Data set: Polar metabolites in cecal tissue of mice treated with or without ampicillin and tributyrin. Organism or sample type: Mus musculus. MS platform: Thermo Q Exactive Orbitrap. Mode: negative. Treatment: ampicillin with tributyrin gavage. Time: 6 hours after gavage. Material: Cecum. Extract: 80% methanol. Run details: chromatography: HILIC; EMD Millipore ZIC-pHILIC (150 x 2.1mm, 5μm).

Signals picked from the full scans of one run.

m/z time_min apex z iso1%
560.903 19.14 7.9e4 - -
824.726 19.14 7.2e4 1 10
740.805 19.14 6.8e4 - -
614.814 19.14 6.5e4 - -
718.762 19.14 6.4e4 - -
546.826 19.14 6.4e4 - -
772.832 19.14 6.4e4 - -
710.795 19.14 6.0e4 1 22
830.838 19.14 5.9e4 1 17
680.784 19.14 5.9e4 - -
778.783 19.14 5.8e4 - -
188.939 19.17 5.2e5 - -
122.968 19.17 5.1e5 - -
80.012 19.17 4.6e5 - -
394.917 19.17 3.4e5 - -
364.907 19.17 2.9e5 - -
166.957 19.17 1.7e5 - -
220.954 19.17 1.2e5 - -
124.983 19.17 1.1e5 - -
259.946 19.17 8.6e4 - -
104.954 19.17 6.7e4 - -
868.815 19.17 6.2e4 - -
228.932 19.20 3.4e5 - -
213.086 19.20 2.9e5 - -
294.903 19.20 1.5e5 - -
287.941 19.20 1.4e5 - -
334.896 19.20 9.9e4 - -
432.894 19.20 8.6e4 - -
153.113 19.23 1.3e5 - -
104.036 19.26 1.2e5 - -
130.087 19.29 5.9e4 - -
113.025 19.32 1.2e5 - -
145.014 19.55 6.2e4 - -
131.083 19.58 2.9e5 1 6
170.021 19.58 1.3e5 - -
121.030 19.58 8.4e4 - -
133.014 19.58 7.4e4 - -
123.902 19.61 7.9e4 - -
183.113 19.64 3.3e5 - -
241.092 19.64 3.1e5 1 8
